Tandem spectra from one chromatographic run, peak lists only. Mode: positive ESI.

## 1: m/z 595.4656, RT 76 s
m/z 59.0648 (10)
m/z 104.1085 (4)
m/z 116.9663 (2)
m/z 184.0742 (9)
m/z 185.1256 (4)
m/z 195.0359 (17)
m/z 196.0372 (10)
m/z 223.0574 (6)
m/z 279.1097 (3)
m/z 279.1263 (6)
m/z 289.0705 (3)
m/z 335.1714 (7)
m/z 335.1932 (2)
m/z 401.1945 (100)
m/z 401.3015 (1)
m/z 449.3190 (3)
m/z 470.2670 (3)
m/z 483.0321 (12)
m/z 535.2490 (4)
m/z 535.2662 (3)
m/z 537.2343 (2)
m/z 539.0975 (11)
m/z 559.2819 (3)
m/z 577.3759 (3)

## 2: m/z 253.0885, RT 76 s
m/z 59.0642 (45)
m/z 88.9371 (3)
m/z 92.9330 (1)
m/z 114.9541 (3)
m/z 116.9687 (82)
m/z 134.9782 (7)
m/z 152.9915 (3)
m/z 195.0360 (100)
m/z 253.0897 (7)

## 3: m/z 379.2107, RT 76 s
m/z 55.0573 (4)
m/z 57.0753 (3)
m/z 71.0902 (8)
m/z 84.0842 (1)
m/z 101.0586 (11)
m/z 113.1343 (9)
m/z 119.0697 (2)
m/z 121.0320 (5)
m/z 149.0233 (100)
m/z 198.9584 (2)
m/z 214.9565 (17)
m/z 236.1344 (4)
m/z 249.0733 (5)
m/z 256.9905 (4)
m/z 258.9628 (2)
m/z 261.1492 (7)
m/z 319.1079 (10)
m/z 362.2170 (9)
m/z 379.2160 (55)

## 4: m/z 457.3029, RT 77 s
m/z 59.0658 (24)
m/z 117.0720 (9)
m/z 263.0786 (3)
m/z 440.2945 (4)
m/z 457.3040 (100)

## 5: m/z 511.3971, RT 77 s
m/z 59.0656 (5)
m/z 302.2507 (8)
m/z 337.3248 (11)
m/z 343.2628 (11)
m/z 349.3081 (11)
m/z 390.9699 (3)
m/z 416.3620 (12)
m/z 440.3581 (6)
m/z 457.3593 (13)
m/z 475.3765 (55)
m/z 476.3897 (57)
m/z 493.3776 (39)
m/z 494.3924 (25)
m/z 511.3928 (100)

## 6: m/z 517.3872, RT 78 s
m/z 59.0630 (2)
m/z 104.1067 (12)
m/z 105.1093 (5)
m/z 403.2875 (13)
m/z 457.2356 (24)
m/z 458.2365 (100)
m/z 481.3734 (2)
m/z 499.3179 (2)
m/z 499.3750 (32)
m/z 517.3863 (75)

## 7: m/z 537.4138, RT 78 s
m/z 59.0663 (6)
m/z 67.0571 (5)
m/z 125.0073 (8)
m/z 129.0640 (5)
m/z 177.1606 (6)
m/z 184.0724 (52)
m/z 195.0393 (4)
m/z 199.1534 (7)
m/z 205.1571 (4)
m/z 260.2037 (2)
m/z 279.2320 (8)
m/z 297.1299 (3)
m/z 343.2615 (9)
m/z 345.2756 (6)
m/z 377.3374 (3)
m/z 379.2874 (9)
m/z 389.3395 (17)
m/z 391.3508 (15)
m/z 399.3209 (12)
m/z 451.2018 (36)
m/z 455.3674 (13)
m/z 461.2056 (15)
m/z 465.3566 (10)
m/z 477.2814 (3)
m/z 478.1925 (24)
m/z 479.1954 (71)
m/z 483.3721 (27)
m/z 501.3837 (14)
m/z 501.4002 (35)
m/z 502.3905 (14)
m/z 519.4043 (100)
m/z 520.4089 (21)
m/z 537.4134 (92)

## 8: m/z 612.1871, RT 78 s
m/z 223.0524 (9)
m/z 271.2073 (6)
m/z 279.1151 (16)
m/z 335.1792 (17)
m/z 483.0260 (3)
m/z 483.0518 (2)
m/z 539.0915 (37)
m/z 539.1210 (5)
m/z 595.1591 (68)
m/z 612.1864 (100)

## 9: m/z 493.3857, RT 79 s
m/z 59.0777 (1)
m/z 83.1001 (2)
m/z 133.0990 (8)
m/z 195.0342 (14)
m/z 201.1641 (10)
m/z 210.0553 (5)
m/z 289.2463 (3)
m/z 323.2766 (13)
m/z 343.2621 (8)
m/z 347.2600 (13)
m/z 415.3537 (4)
m/z 429.3553 (4)
m/z 439.3643 (24)
m/z 451.1614 (4)
m/z 457.3570 (8)
m/z 457.3708 (21)
m/z 475.3640 (42)
m/z 475.3834 (50)
m/z 493.3899 (100)

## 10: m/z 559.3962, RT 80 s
m/z 86.0989 (2)
m/z 104.1083 (2)
m/z 162.9543 (1)
m/z 195.0353 (1)
m/z 320.1974 (1)
m/z 499.2062 (3)
m/z 499.2264 (2)
m/z 500.1866 (1)
m/z 500.2192 (17)
m/z 503.2689 (2)
m/z 514.3193 (2)
m/z 541.3872 (2)
m/z 542.2090 (1)
m/z 557.5054 (2)
m/z 559.3959 (100)

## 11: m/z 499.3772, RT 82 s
m/z 296.2295 (11)
m/z 446.3725 (27)
m/z 463.3546 (28)
m/z 481.3747 (14)
m/z 499.3766 (100)

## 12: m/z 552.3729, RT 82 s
m/z 104.1088 (16)
m/z 105.1150 (8)
m/z 136.9310 (4)
m/z 184.0733 (18)
m/z 277.2238 (3)
m/z 279.2355 (3)
m/z 291.2240 (4)
m/z 343.1882 (5)
m/z 448.2535 (2)
m/z 481.1952 (7)
m/z 481.3639 (5)
m/z 494.3229 (100)
m/z 499.3822 (26)
m/z 503.3525 (4)
m/z 504.3246 (7)
m/z 510.3184 (2)
m/z 517.3919 (12)
m/z 550.5856 (8)

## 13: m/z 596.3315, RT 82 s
m/z 125.0012 (1)
m/z 132.0481 (1)
m/z 146.9833 (1)
m/z 184.0733 (40)
m/z 268.1003 (1)
m/z 319.1884 (2)
m/z 353.1836 (2)
m/z 402.1962 (1)
m/z 536.2325 (1)
m/z 550.1620 (5)
m/z 578.3804 (2)
m/z 594.4537 (2)
m/z 596.3323 (100)

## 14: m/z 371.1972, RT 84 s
m/z 57.0721 (1)
m/z 57.0788 (1)
m/z 71.0510 (2)
m/z 73.0487 (1)
m/z 83.0497 (2)
m/z 95.0537 (2)
m/z 116.9682 (22)
m/z 119.0816 (1)
m/z 129.0601 (1)
m/z 134.9776 (4)
m/z 141.0108 (1)
m/z 147.0775 (1)
m/z 147.1147 (3)
m/z 159.0204 (30)
m/z 165.0291 (1)
m/z 184.8552 (5)
m/z 195.0362 (39)
m/z 195.0628 (1)
m/z 211.0488 (3)
m/z 215.0841 (10)
m/z 224.8809 (1)
m/z 232.9790 (3)
m/z 250.9697 (1)
m/z 252.9520 (1)
m/z 266.9941 (2)
m/z 268.9523 (5)
m/z 295.0073 (1)
m/z 310.9974 (6)
m/z 329.0052 (12)
m/z 353.0393 (1)
m/z 355.0647 (6)
m/z 371.1981 (100)

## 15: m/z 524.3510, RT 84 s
m/z 184.0741 (9)
m/z 185.0756 (8)
m/z 186.0802 (12)
m/z 187.0796 (15)
m/z 195.0383 (5)
m/z 261.1158 (4)
m/z 361.2901 (2)
m/z 383.2530 (5)
m/z 463.2159 (17)
m/z 463.2531 (2)
m/z 481.2213 (11)
m/z 481.2360 (63)
m/z 483.2817 (15)
m/z 504.3264 (3)
m/z 506.3225 (26)
m/z 524.3464 (100)

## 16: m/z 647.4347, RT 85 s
m/z 104.1077 (20)
m/z 184.0718 (2)
m/z 293.0046 (1)
m/z 489.7893 (2)
m/z 587.2825 (4)
m/z 629.2769 (3)
m/z 629.3194 (3)
m/z 630.2911 (5)
m/z 647.4387 (100)

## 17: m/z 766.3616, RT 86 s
m/z 184.0731 (26)
m/z 572.2869 (1)
m/z 572.3319 (100)
m/z 572.9064 (2)
m/z 663.1609 (4)
m/z 766.3566 (30)

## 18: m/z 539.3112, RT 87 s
m/z 86.0979 (1)
m/z 104.1089 (13)
m/z 125.0010 (2)
m/z 162.9449 (1)
m/z 162.9617 (1)
m/z 166.0626 (2)
m/z 184.0742 (18)
m/z 192.9578 (1)
m/z 195.0387 (2)
m/z 203.0634 (1)
m/z 236.9829 (1)
m/z 319.1927 (4)
m/z 319.2153 (2)
m/z 337.2728 (6)
m/z 371.0524 (1)
m/z 371.1892 (1)
m/z 439.1809 (1)
m/z 443.2621 (1)
m/z 455.1866 (13)
m/z 473.2010 (1)
m/z 479.1973 (1)
m/z 481.2033 (1)
m/z 499.2111 (2)
m/z 502.2693 (4)
m/z 502.3282 (14)
m/z 509.7805 (7)
m/z 509.8091 (1)
m/z 520.3513 (2)
m/z 521.3090 (1)
m/z 521.4294 (2)
m/z 537.6238 (1)
m/z 539.3145 (100)

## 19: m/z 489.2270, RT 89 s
m/z 59.0644 (58)
m/z 195.0335 (8)
m/z 392.3464 (20)
m/z 489.2298 (100)

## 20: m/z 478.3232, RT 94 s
m/z 62.0611 (2)
m/z 62.0712 (2)
m/z 81.0754 (2)
m/z 83.0885 (1)
m/z 121.1061 (4)
m/z 148.0708 (2)
m/z 153.1288 (2)
m/z 155.0124 (4)
m/z 163.0141 (1)
m/z 216.0543 (2)
m/z 237.1009 (3)
m/z 245.2249 (3)
m/z 253.0935 (3)
m/z 263.2383 (1)
m/z 263.2510 (3)
m/z 269.1295 (3)
m/z 269.1526 (3)
m/z 271.1117 (1)
m/z 297.1244 (21)
m/z 306.2756 (8)
m/z 327.1435 (2)
m/z 328.1410 (1)
m/z 337.2732 (100)
m/z 390.1811 (2)
m/z 416.1836 (2)
m/z 418.1846 (4)
m/z 419.2582 (3)
m/z 450.1992 (28)
m/z 460.1825 (28)
m/z 460.2878 (36)
m/z 478.3235 (43)

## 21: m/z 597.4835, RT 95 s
m/z 59.0641 (17)
m/z 59.0744 (11)
m/z 104.1083 (23)
m/z 104.1160 (5)
m/z 184.0759 (10)
m/z 185.0807 (4)
m/z 195.0348 (25)
m/z 195.0525 (9)
m/z 240.0994 (21)
m/z 268.1492 (7)
m/z 285.0158 (8)
m/z 334.1754 (12)
m/z 341.0387 (6)
m/z 403.1930 (16)
m/z 419.1847 (4)
m/z 431.1906 (13)
m/z 455.2823 (9)
m/z 464.1676 (7)
m/z 481.2682 (13)
m/z 485.3668 (10)
m/z 492.2525 (9)
m/z 512.2213 (9)
m/z 517.3495 (16)
m/z 524.1087 (15)
m/z 535.2970 (9)
m/z 537.2410 (7)
m/z 537.2736 (7)
m/z 537.3505 (16)
m/z 538.2621 (6)
m/z 538.2812 (7)
m/z 541.1525 (25)
m/z 579.2936 (10)
m/z 579.4090 (20)
m/z 580.1694 (34)
m/z 595.4005 (15)
m/z 597.4792 (100)

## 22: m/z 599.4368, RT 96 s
m/z 60.0849 (1)
m/z 86.0989 (1)
m/z 104.1082 (18)
m/z 146.9837 (1)
m/z 184.0731 (11)
m/z 185.0756 (4)
m/z 195.0442 (1)
m/z 273.1771 (1)
m/z 297.1251 (1)
m/z 514.3625 (1)
m/z 515.3152 (2)
m/z 517.3484 (1)
m/z 558.3552 (2)
m/z 581.2406 (3)
m/z 581.3440 (2)
m/z 581.3729 (1)
m/z 599.4380 (100)

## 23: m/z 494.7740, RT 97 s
m/z 184.0690 (61)
m/z 184.0785 (39)
m/z 296.2686 (14)
m/z 328.2631 (22)
m/z 378.3026 (23)
m/z 416.3476 (8)
m/z 416.3634 (24)
m/z 417.3325 (32)
m/z 434.3683 (23)
m/z 434.3924 (25)
m/z 440.3603 (100)
m/z 458.3790 (77)
m/z 459.3419 (9)
m/z 476.3649 (39)
m/z 478.3268 (30)
m/z 478.3498 (17)

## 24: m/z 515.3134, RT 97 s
m/z 86.0982 (2)
m/z 104.1086 (11)
m/z 125.0031 (1)
m/z 162.9472 (3)
m/z 163.0159 (1)
m/z 181.0259 (1)
m/z 184.0731 (1)
m/z 203.0466 (1)
m/z 236.9875 (1)
m/z 240.1018 (2)
m/z 260.9219 (1)
m/z 286.9382 (1)
m/z 290.9340 (1)
m/z 295.1929 (1)
m/z 313.2755 (5)
m/z 316.9495 (1)
m/z 346.9647 (1)
m/z 359.1807 (1)
m/z 419.1853 (2)
m/z 419.2516 (1)
m/z 431.1866 (6)
m/z 449.1990 (1)
m/z 475.2109 (2)
m/z 476.7689 (1)
m/z 478.2609 (4)
m/z 478.3289 (16)
m/z 478.3801 (1)
m/z 485.7729 (6)
m/z 513.6878 (2)
m/z 513.7367 (1)
m/z 515.3128 (100)

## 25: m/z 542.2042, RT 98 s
m/z 104.1046 (2)
m/z 159.0936 (1)
m/z 161.9983 (1)
m/z 184.0734 (2)
m/z 223.0514 (8)
m/z 271.2072 (5)
m/z 279.1238 (1)
m/z 297.1129 (1)
m/z 297.1248 (3)
m/z 308.0139 (4)
m/z 335.1733 (1)
m/z 335.1831 (2)
m/z 353.1872 (3)
m/z 353.2064 (2)
m/z 354.0380 (1)
m/z 354.0610 (4)
m/z 384.0418 (3)
m/z 396.3225 (2)
m/z 402.0550 (1)
m/z 430.0769 (8)
m/z 478.3313 (2)
m/z 483.2337 (10)
m/z 483.2626 (3)
m/z 486.1461 (18)
m/z 496.3389 (1)
m/z 496.3546 (1)
m/z 542.2045 (100)

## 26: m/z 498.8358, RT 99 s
m/z 86.0993 (10)
m/z 87.1020 (3)
m/z 104.1074 (18)
m/z 105.1108 (4)
m/z 106.1135 (2)
m/z 124.9997 (20)
m/z 166.0621 (8)
m/z 184.0730 (100)
m/z 185.0746 (21)
m/z 186.0781 (22)
m/z 259.1137 (2)
m/z 260.1172 (2)
m/z 313.2705 (13)
m/z 314.2819 (2)
m/z 315.2737 (5)
m/z 315.2804 (3)
m/z 419.2611 (4)
m/z 463.3776 (2)
m/z 478.3116 (4)
m/z 478.3344 (5)
m/z 480.3355 (31)
m/z 480.3625 (3)
m/z 496.3382 (16)
m/z 496.7694 (2)

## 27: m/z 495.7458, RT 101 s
m/z 125.0012 (3)
m/z 169.1911 (2)
m/z 184.0737 (100)
m/z 185.0928 (3)
m/z 258.1112 (11)
m/z 313.2834 (20)
m/z 333.2774 (4)
m/z 367.3577 (6)
m/z 431.3885 (4)
m/z 431.4099 (4)
m/z 459.3777 (5)
m/z 477.3818 (3)
m/z 478.3294 (90)

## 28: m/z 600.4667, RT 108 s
m/z 104.1083 (31)
m/z 105.1143 (6)
m/z 105.1240 (3)
m/z 133.0842 (5)
m/z 184.0729 (100)
m/z 195.0371 (3)
m/z 262.0490 (11)
m/z 262.0756 (3)
m/z 313.2707 (3)
m/z 417.3174 (4)
m/z 437.2012 (12)
m/z 454.3783 (4)
m/z 459.2445 (20)
m/z 467.1875 (10)
m/z 467.2088 (4)
m/z 487.2118 (4)
m/z 497.1921 (6)
m/z 517.2514 (3)
m/z 518.3185 (57)
m/z 526.2577 (8)
m/z 540.3204 (3)
m/z 541.3003 (5)
m/z 544.3322 (5)
m/z 559.2205 (4)
m/z 559.2966 (9)
m/z 559.3508 (4)
m/z 559.3701 (12)
m/z 560.2958 (3)
m/z 562.3311 (3)
m/z 582.2346 (5)
m/z 582.2946 (3)
m/z 582.3252 (3)
m/z 582.3568 (7)
m/z 583.4390 (16)
m/z 598.5012 (4)
m/z 598.5357 (7)

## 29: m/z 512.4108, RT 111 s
m/z 86.0968 (4)
m/z 89.0602 (2)
m/z 124.9981 (4)
m/z 133.0868 (6)
m/z 177.1092 (3)
m/z 184.0732 (100)
m/z 185.0762 (50)
m/z 186.0774 (36)
m/z 195.0354 (1)
m/z 221.1377 (1)
m/z 301.2763 (2)
m/z 327.1969 (5)
m/z 327.2868 (1)
m/z 349.3467 (1)
m/z 367.3458 (1)
m/z 417.3662 (1)
m/z 423.3746 (2)
m/z 431.3877 (2)
m/z 441.3711 (12)
m/z 452.1709 (7)
m/z 459.3806 (14)
m/z 477.3942 (23)
m/z 494.3438 (9)
m/z 494.3906 (3)
m/z 495.2387 (1)
m/z 495.3957 (71)
m/z 510.7369 (3)
m/z 512.4151 (76)

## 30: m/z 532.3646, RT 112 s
m/z 86.0986 (3)
m/z 104.1080 (2)
m/z 146.9830 (30)
m/z 271.2650 (3)
m/z 327.2860 (43)
m/z 349.2714 (2)
m/z 473.2651 (100)
m/z 530.6425 (9)

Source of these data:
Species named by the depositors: Homo sapiens/Rattus norvegicus
Method: QTOF positive mode
Title: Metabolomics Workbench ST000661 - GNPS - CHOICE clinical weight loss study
